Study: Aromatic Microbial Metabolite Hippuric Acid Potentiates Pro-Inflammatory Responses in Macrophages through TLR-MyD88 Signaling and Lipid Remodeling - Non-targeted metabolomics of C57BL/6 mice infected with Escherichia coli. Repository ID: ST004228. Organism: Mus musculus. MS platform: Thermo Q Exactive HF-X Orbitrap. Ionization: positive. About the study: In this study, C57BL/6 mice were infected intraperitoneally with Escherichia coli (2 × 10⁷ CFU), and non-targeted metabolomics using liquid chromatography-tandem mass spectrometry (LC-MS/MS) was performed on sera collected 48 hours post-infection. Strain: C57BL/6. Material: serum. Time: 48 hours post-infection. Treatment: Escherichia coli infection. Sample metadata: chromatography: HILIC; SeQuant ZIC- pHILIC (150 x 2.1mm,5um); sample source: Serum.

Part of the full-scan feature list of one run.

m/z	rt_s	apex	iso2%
170.154	86	4.4e5	-
332.120	86	4.3e5	-
386.327	86	4.0e5	-
128.107	86	3.8e5	-
198.149	86	3.7e5	-
453.260	87	4.5e6	-
429.188	87	2.0e6	-
437.265	87	1.9e6	-
149.060	87	1.8e6	-
291.196	87	1.7e6	-
355.285	87	1.5e6	-
263.238	87	1.4e6	-
500.305	87	1.4e6	-
328.322	87	1.4e6	-
50.476	87	1.4e6	-
161.097	87	1.2e6	-
221.118	87	1.2e6	-
455.240	87	1.1e6	-
193.159	87	1.0e6	-
121.065	87	1.0e6	-
284.295	87	9.9e5	-
227.165	87	9.5e5	-
732.555	87	7.4e5	-
281.139	87	7.2e5	-
337.274	87	7.1e5	-
375.311	87	6.9e5	-
326.233	87	6.8e5	-
372.348	87	6.0e5	-
326.306	87	5.3e5	-
192.102	87	5.3e5	-
323.186	87	5.2e5	-
113.571	87	5.1e5	-
205.086	87	5.0e5	-
526.313	87	4.9e5	-
414.322	87	4.9e5	-
335.222	87	4.6e5	-
468.390	87	4.3e5	-
81.284	87	4.0e5	-
415.212	88	4.0e6	-
119.086	88	1.9e6	-
202.144	88	1.6e6	-
469.255	88	1.5e6	-
300.290	88	1.4e6	-
360.202	88	1.3e6	-
311.186	88	1.2e6	-
207.102	88	8.6e5	-
358.223	88	8.2e5	-
235.133	88	6.2e5	-
540.329	88	5.6e5	-
309.170	88	5.3e5	-
114.128	88	5.3e5	-
191.180	88	5.2e5	-
467.240	88	5.0e5	-
227.201	88	4.5e5	-
281.212	88	4.4e5	-
277.180	88	4.3e5	-
95.086	89	3.5e6	-
485.251	89	1.7e6	-
404.208	89	1.2e6	-
304.176	89	9.4e5	-
267.123	89	8.7e5	-
502.277	89	7.6e5	-
295.191	89	7.3e5	-
357.301	89	7.2e5	-
417.337	89	7.1e5	-
387.194	89	6.6e5	-
197.154	89	5.9e5	-
260.173	89	5.9e5	-
297.170	89	5.6e5	-
203.107	89	5.2e5	-
241.180	89	4.9e5	-
200.129	89	3.8e5	-
265.253	89	3.4e5	-
427.172	89	3.2e5	-
125.096	90	1.1e6	-
363.217	90	1.0e6	-
213.149	90	9.2e5	-
356.353	90	8.3e5	-
280.186	90	6.2e5	-
223.133	90	6.0e5	-
419.776	90	5.8e5	-
177.128	90	5.8e5	-
267.160	90	5.0e5	-
450.269	90	4.4e5	-
288.181	90	4.2e5	-
113.096	90	3.3e5	-
531.311	91	4.2e6	-
387.181	91	1.6e6	-
371.182	91	1.4e6	-
195.139	91	1.2e6	-
269.139	91	9.8e5	-
139.112	91	9.2e5	-
239.128	91	9.1e5	-
413.192	91	8.6e5	-
151.112	91	7.4e5	-
241.144	91	7.2e5	-
318.192	91	7.1e5	-
376.234	91	6.4e5	-
165.128	91	5.2e5	-
381.167	91	5.1e5	-
153.128	91	5.0e5	-
448.230	91	4.2e5	-
293.175	91	3.8e5	-
283.118	91	3.6e5	-
79.053	91	2.9e5	-
109.102	93	3.4e6	-
111.081	93	2.3e6	-
123.117	93	2.1e6	-
514.285	93	2.1e6	-
121.102	93	2.0e6	-
99.044	93	1.6e6	-
211.133	93	1.2e6	-
211.170	93	1.2e6	-
167.107	93	1.1e6	-
165.055	93	7.4e5	-
246.171	93	7.0e5	-
225.149	93	6.3e5	-
85.065	93	6.2e5	-
175.112	93	6.0e5	-
271.155	93	5.5e5	-
129.091	93	5.2e5	-
251.165	93	5.1e5	-
251.128	93	4.6e5	-
285.170	93	3.7e5	-
135.081	94	9.5e5	-
165.092	94	9.3e5	-
209.118	94	7.7e5	-
99.081	94	7.6e5	-
127.076	94	6.8e5	-
171.102	94	6.6e5	-
390.249	94	4.9e5	-
256.228	94	4.1e5	-
107.086	95	1.5e6	-
153.091	95	1.2e6	-
195.102	95	8.3e5	-
400.180	95	6.8e5	-
255.123	95	6.5e5	-
329.197	95	5.3e5	-
115.076	96	2.4e6	-
137.097	96	1.4e6	-
141.091	96	1.4e6	-
155.107	96	1.2e6	-
181.123	96	1.2e6	-
478.263	96	9.3e5	-
197.118	96	7.9e5	-
214.181	96	7.5e5	-
149.097	96	7.3e5	-
229.144	96	7.1e5	-
369.166	96	6.7e5	-
125.060	96	5.8e5	-
131.071	96	5.7e5	-
376.314	96	5.6e5	-
169.123	96	5.2e5	-
191.107	96	4.9e5	-
248.150	96	4.9e5	-
80.050	96	4.7e5	-
269.175	96	4.5e5	-
362.218	96	4.1e5	-
320.207	96	3.7e5	-
123.081	97	6.1e6	-
97.065	97	4.2e6	-
113.060	97	1.2e6	-
200.165	97	1.2e6	-
139.076	97	1.2e6	-
225.113	97	6.6e5	-
274.165	97	6.2e5	-
244.155	97	5.7e5	-
336.202	97	5.1e5	-
155.071	97	4.5e5	-
232.155	97	4.0e5	-
332.207	97	3.6e5	-
399.177	98	3.2e6	-
109.065	98	1.3e6	-
244.187	98	1.0e6	-
95.049	98	5.6e5	-
306.192	98	5.6e5	-
127.112	98	5.0e5	-
211.097	98	4.6e5	-
114.067	98	4.1e5	-
216.160	98	3.7e5	-
265.197	99	2.9e6	-
485.360	99	2.6e6	-
375.367	99	2.4e6	-
101.060	99	1.3e6	-
227.128	99	1.1e6	-
346.332	99	9.9e5	-
595.350	99	8.1e5	-
126.022	99	5.6e5	-
283.155	99	3.7e5	-
346.223	100	3.5e6	-
278.186	100	2.1e6	-
701.561	100	1.9e6	-
360.239	100	1.2e6	-
163.076	100	9.4e5	-
243.123	100	3.1e5	-
703.577	101	4.6e6	11
337.253	101	1.3e6	-
242.176	101	8.8e5	-
268.191	101	7.2e5	-
536.326	101	6.4e5	-
729.592	101	6.2e5	-
689.561	101	5.2e5	-
363.261	101	5.1e5	-
344.317	101	5.0e5	-
89.592	101	4.7e5	-
133.330	101	4.2e5	-
169.086	103	2.7e6	-
527.297	103	2.4e6	-
262.166	103	9.3e5	-
290.160	103	8.4e5	-
260.150	103	6.9e5	-
538.282	103	5.8e5	-
324.202	103	5.3e5	-
215.128	104	6.8e5	-
213.113	104	5.9e5	-
357.280	104	5.7e5	-
188.129	104	4.7e5	-
410.327	104	4.3e5	-
550.388	105	1.4e6	-
362.760	105	1.3e6	-
570.357	105	1.2e6	-
538.388	105	1.1e6	-
266.160	105	6.8e5	-
53.364	105	6.7e5	-
284.186	105	6.0e5	-
218.139	105	5.9e5	-
522.378	105	5.7e5	-
142.084	105	5.4e5	-
675.545	105	5.4e5	-
111.044	105	5.3e5	-
89.591	105	5.1e5	-
51.363	105	5.0e5	-
593.335	105	4.7e5	-
452.374	105	4.2e5	-
55.365	105	3.4e5	-
90.092	105	2.8e5	-
502.294	106	3.3e6	-
428.374	106	2.2e6	-
183.102	106	1.7e6	-
63.148	106	1.5e6	-
63.148	106	1.2e6	-
483.329	106	1.1e6	-
448.343	106	1.1e6	-
59.257	106	1.0e6	-
59.258	106	8.6e5	-
53.363	106	8.3e5	-
131.344	106	7.7e5	-
479.332	106	6.2e5	-
282.138	106	5.5e5	-
142.086	106	5.3e5	-
136.084	106	5.0e5	-
555.365	106	4.7e5	-
120.068	106	4.0e5	-
115.566	106	3.5e5	-
58.263	107	6.7e6	-
424.343	107	5.3e6	-
478.294	107	4.2e6	-
546.357	107	4.1e6	-
347.222	107	3.1e6	-
131.091	107	3.0e6	-
58.039	107	2.6e6	-
131.093	107	2.6e6	-
330.337	107	2.4e6	-
58.374	107	2.3e6	-
546.346	107	2.1e6	-
58.374	107	1.8e6	-
60.481	107	1.3e6	-
508.341	107	1.2e6	-
283.176	107	9.9e5	-
506.361	107	9.1e5	-
278.688	107	8.1e5	-
131.342	107	7.7e5	-
313.274	107	6.7e5	-
51.362	107	6.5e5	-
402.350	107	6.0e5	-
520.245	107	5.9e5	-
502.327	107	5.1e5	-
120.069	107	4.3e5	-
127.516	107	4.0e5	-
60.593	107	3.8e5	-
133.331	107	3.7e5	-
127.515	107	3.6e5	-
60.482	108	1.2e6	-
548.372	108	1.1e6	-
420.260	108	8.5e5	-
278.160	108	7.4e5	-
510.393	108	7.0e5	-
496.381	108	6.5e5	-
446.327	108	6.2e5	-
536.372	108	6.2e5	-
125.000	108	5.6e5	-
414.359	108	5.6e5	-
136.085	108	5.0e5	-
422.327	108	4.9e5	-
500.277	108	4.8e5	-
60.593	108	4.3e5	-
201.113	108	3.7e5	-
654.333	108	3.5e5	-
184.074	109	6.8e6	-
104.107	109	3.8e6	-
496.324	109	2.4e6	-
86.097	109	6.0e5	-
571.349	109	4.9e5	-
63.259	109	3.9e5	-
337.274	109	3.1e5	-
58.150	110	5.6e5	-
58.150	110	5.6e5	-
344.229	110	5.3e5	-
449.347	110	4.9e5	-
547.349	110	4.8e5	-
127.112	110	4.5e5	-
130.838	110	3.9e5	-
124.084	112	5.8e6	-
398.327	112	5.5e6	-
124.085	112	5.0e6	-
130.084	112	3.2e6	-
55.260	112	3.1e6	-
130.085	112	2.9e6	-
396.312	112	2.8e6	-
57.926	112	2.5e6	-
527.381	112	2.3e6	-
57.927	112	2.1e6	-
156.112	112	1.5e6	-
425.346	112	1.4e6	-
478.330	112	1.4e6	-
508.377	112	1.3e6	-
480.346	112	1.3e6	-
124.336	112	1.3e6	-
130.587	112	1.2e6	-
483.365	112	1.1e6	-
130.334	112	1.0e6	-
98.984	112	1.0e6	-
130.589	112	9.6e5	-
524.402	112	9.4e5	-
394.297	112	9.4e5	-
130.336	112	7.4e5	-
125.000	112	6.3e5	-
127.032	112	4.6e5	-
127.030	112	4.2e5	-
156.139	112	4.1e5	-
518.325	113	4.6e6	49
55.259	113	4.1e6	-
482.325	113	3.2e6	-
124.334	113	1.4e6	-
228.178	113	5.5e5	-
386.327	113	5.5e5	-
184.070	113	4.4e5	-
499.571	113	4.0e5	-
509.345	113	3.7e5	-
301.202	113	3.1e5	-
496.362	114	3.3e6	-
496.358	114	2.9e6	-
444.369	114	9.7e5	-
496.249	114	9.2e5	-
253.155	114	8.4e5	-
502.331	114	5.9e5	-
470.385	114	5.4e5	-
392.280	114	4.6e5	-
238.108	114	3.5e5	-
239.149	115	6.4e6	-
482.362	115	4.4e6	-
256.176	115	4.1e6	-
208.097	115	1.7e6	-
174.113	115	1.7e6	-
120.081	115	1.3e6	-
496.315	115	1.2e6	-
540.367	115	1.2e6	-
440.338	115	1.0e6	-
496.374	115	9.2e5	-
216.196	115	7.0e5	-
166.087	115	5.8e5	-
492.310	115	4.6e5	-
328.213	115	4.4e5	-
468.310	116	5.7e6	-
442.354	116	2.7e6	-
368.280	116	2.2e6	-
349.238	116	1.5e6	-
173.129	116	1.4e6	-
240.233	116	7.1e5	-
533.041	116	6.6e5	-
199.097	116	5.3e5	-
358.296	116	5.1e5	-
143.107	116	4.1e5	-
147.117	116	3.9e5	-
322.213	116	3.9e5	-
233.102	116	3.6e5	-
269.139	116	3.4e5	-
180.160	116	3.2e5	-
212.150	117	5.3e6	-
344.280	117	4.7e6	-
104.107	117	3.2e6	-
416.338	117	2.8e6	-
414.322	117	2.5e6	-
402.213	117	2.5e6	-
342.264	117	2.4e6	-
426.322	117	2.2e6	-
185.129	117	1.6e6	-
174.149	117	1.4e6	-
355.264	117	1.4e6	-
343.296	117	1.2e6	-
